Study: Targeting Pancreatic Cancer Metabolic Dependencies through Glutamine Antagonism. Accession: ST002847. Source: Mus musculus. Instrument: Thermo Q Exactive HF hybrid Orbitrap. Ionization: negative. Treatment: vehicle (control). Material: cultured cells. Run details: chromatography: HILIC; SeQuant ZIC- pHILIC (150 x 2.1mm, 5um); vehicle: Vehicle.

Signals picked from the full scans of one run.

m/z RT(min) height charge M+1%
94.9630 17.01 8.8e4 - -
94.9967 17.01 7.6e4 - -
204.0333 17.01 3.0e4 - -
121.9623 17.01 2.8e4 - -
147.0286 17.01 2.7e4 - -
147.0292 17.03 2.9e4 - -
94.9624 17.06 8.8e4 - -
127.9823 17.06 3.8e4 - -
91.0049 17.06 3.8e4 - -
121.9853 17.06 3.3e4 - -
164.9587 17.08 2.7e4 - -
75.0076 17.10 2.5e4 - -
135.0293 17.12 2.6e4 - -
121.9844 17.15 3.8e4 - -
122.0052 17.15 2.7e4 - -
121.9610 17.15 2.5e4 - -
94.9966 17.20 7.9e4 - -
190.9723 17.20 6.9e4 - -
127.9834 17.20 4.0e4 - -
91.0056 17.20 3.8e4 - -
172.9168 17.20 2.8e4 - -
165.0185 17.22 1.1e5 - -
121.9845 17.22 2.8e4 - -
76.9812 17.22 2.6e4 - -
208.9337 17.26 5.3e4 - -
96.9855 17.26 3.2e4 - -
188.9385 17.26 2.5e4 - -
96.9760 17.28 1.1e5 - -
419.0872 17.28 5.9e4 - -
185.0810 17.28 3.2e4 - -
94.9623 17.31 8.4e4 - -
190.9702 17.31 5.9e4 - -
127.9822 17.31 3.9e4 - -
127.8963 17.31 2.6e4 - -
158.9431 17.33 8.8e4 - -
176.9352 17.33 2.8e4 - -
122.0036 17.33 2.5e4 - -
94.9962 17.35 1.0e5 - -
96.9855 17.35 2.9e4 - -
170.0197 17.37 3.9e4 - -
224.9149 17.39 6.9e4 - -
185.0810 17.39 2.9e4 - -
121.9834 17.41 3.5e4 - -
236.9205 17.41 2.9e4 - -
133.0133 17.44 4.3e4 - -
162.9592 17.46 1.4e5 - -
173.0085 17.46 3.0e4 - -
121.9821 17.48 3.4e4 - -
170.0200 17.50 4.3e4 - -
122.0048 17.50 2.5e4 - -
121.9811 17.53 3.3e4 - -
121.9601 17.53 2.5e4 - -
121.9608 17.57 2.5e4 - -
169.0974 17.59 4.9e4 - -
190.9717 17.59 4.7e4 - -
128.0358 17.66 3.2e4 - -
157.1222 17.66 2.8e4 - -
76.9813 17.66 2.4e4 - -
121.9843 17.70 3.0e4 - -
167.0568 17.77 2.5e4 - -
210.9910 17.81 3.2e4 - -
121.9805 17.81 3.2e4 - -
188.9390 17.88 2.9e4 - -
116.9049 17.88 2.9e4 - -
131.0813 17.90 5.0e4 - -
121.9595 17.90 2.5e4 - -
94.9628 17.92 1.0e5 - -
94.9967 17.92 8.1e4 - -
91.0051 17.92 4.2e4 - -
76.9566 17.92 2.7e4 - -
143.9149 17.92 2.7e4 - -
80.9640 17.94 1.0e5 - -
169.0974 17.94 4.5e4 - -
170.0199 17.97 3.7e4 - -
127.9834 17.99 4.0e4 - -
128.0357 17.99 3.6e4 - -
172.9986 18.01 3.9e4 - -
91.0368 18.01 3.8e4 - -
116.9506 18.01 3.0e4 - -
76.9813 18.01 2.6e4 - -
166.0925 18.01 2.5e4 - -
209.0083 18.03 9.7e4 1 8
121.9845 18.03 3.5e4 - -
155.9455 18.03 3.0e4 - -
121.9809 18.08 3.4e4 - -
307.9942 18.08 2.6e4 - -
96.9589 18.10 1.5e5 - -
94.9625 18.10 1.0e5 - -
158.9431 18.10 6.7e4 - -
121.0282 18.10 5.6e4 - -
127.9824 18.10 4.6e4 - -
172.9155 18.10 4.5e4 - -
116.9042 18.10 3.2e4 - -
143.9142 18.10 3.1e4 - -
166.0141 18.10 2.8e4 - -
121.9833 18.12 3.3e4 - -
121.9607 18.19 2.5e4 - -
80.9640 18.23 8.9e4 - -
155.9460 18.23 4.2e4 - -
94.9960 18.26 1.1e5 - -
172.9978 18.26 4.7e4 - -
116.9500 18.26 3.3e4 - -
93.0176 18.30 3.1e4 - -
99.9244 18.33 3.0e4 - -
192.9105 18.33 2.8e4 - -
190.9720 18.33 2.4e4 - -
94.9964 18.35 1.1e5 - -
172.9987 18.35 5.4e4 - -
128.0356 18.35 4.2e4 - -
91.0370 18.35 3.7e4 - -
168.0495 18.35 2.5e4 - -
91.0049 18.42 4.0e4 - -
156.9427 18.42 3.3e4 - -
94.9960 18.44 1.1e5 - -
114.9329 18.44 3.5e4 - -
121.9852 18.46 3.5e4 - -
127.9832 18.49 5.3e4 - -
172.9165 18.49 4.9e4 - -
82.9529 18.49 4.7e4 - -
91.0055 18.49 3.8e4 - -
116.9048 18.49 3.6e4 - -
76.9569 18.49 2.8e4 - -
239.1392 18.49 2.8e4 - -
166.0153 18.49 2.7e4 - -
272.8825 18.53 7.5e4 - -
99.9244 18.53 3.4e4 - -
121.9863 18.53 3.0e4 - -
126.9038 18.55 1.6e5 - -
94.9624 18.55 9.8e4 - -
172.9151 18.55 5.0e4 - -
127.9822 18.55 4.9e4 - -
128.0348 18.55 4.8e4 - -
172.9974 18.55 4.4e4 - -
93.0176 18.55 3.1e4 - -
166.0138 18.55 2.7e4 - -
76.9564 18.55 2.5e4 - -
195.9050 18.62 1.4e5 1 8
94.9963 18.64 1.2e5 - -
117.9274 18.64 1.1e5 - -
172.9982 18.64 5.6e4 - -
91.0365 18.64 4.3e4 - -
116.9504 18.64 3.8e4 - -
76.9810 18.64 3.1e4 - -
166.0919 18.64 2.7e4 - -
154.9810 18.64 2.7e4 - -
194.9545 18.64 2.4e4 - -
94.9913 18.66 6.4e4 - -
121.9837 18.66 3.5e4 - -
128.0356 18.68 4.6e4 - -
134.9718 18.68 3.4e4 - -
155.9461 18.73 4.9e4 - -
169.0973 18.75 5.7e4 - -
172.9150 18.75 5.3e4 - -
127.9822 18.75 5.0e4 - -
292.8906 18.75 4.7e4 - -
323.1449 18.75 3.6e4 - -
118.9502 18.75 3.1e4 - -
157.1228 18.75 2.7e4 - -
94.9630 18.77 9.9e4 - -
170.0199 18.77 4.8e4 - -
172.9992 18.80 4.5e4 - -
121.9841 18.80 3.4e4 - -
93.0176 18.82 4.0e4 - -
122.9663 18.84 6.3e4 - -
132.8669 18.84 3.1e4 - -
166.0147 18.84 2.8e4 - -
258.9025 18.86 2.5e4 - -
94.9626 18.89 1.2e5 - -
172.9158 18.89 5.9e4 - -
155.9458 18.89 5.6e4 - -
154.9115 18.89 2.8e4 - -
94.9959 18.93 1.0e5 - -
172.9974 18.96 5.1e4 - -
91.0363 18.96 4.1e4 - -
116.9498 18.96 2.9e4 - -
168.0491 18.96 2.5e4 - -
170.0202 18.98 4.6e4 - -
129.0121 18.98 3.2e4 - -
94.9630 19.00 9.4e4 - -
93.0176 19.00 3.0e4 - -
135.0292 19.00 2.8e4 - -
94.9962 19.02 1.1e5 - -
127.9832 19.05 4.7e4 - -
116.9048 19.05 3.3e4 - -
121.9622 19.05 2.5e4 - -
99.9244 19.07 3.0e4 - -
121.9851 19.07 2.7e4 - -
80.9640 19.09 9.6e4 - -
91.0052 19.09 4.4e4 - -
121.9844 19.11 3.4e4 - -
117.9274 19.14 9.1e4 - -
158.9431 19.14 5.3e4 - -
94.9621 19.14 5.2e4 - -
167.0568 19.14 2.9e4 - -
94.9913 19.16 8.0e4 - -
172.9989 19.16 5.8e4 - -
91.0369 19.16 4.4e4 - -
116.9506 19.16 3.4e4 - -
172.9164 19.18 5.8e4 - -
91.0054 19.18 4.4e4 - -
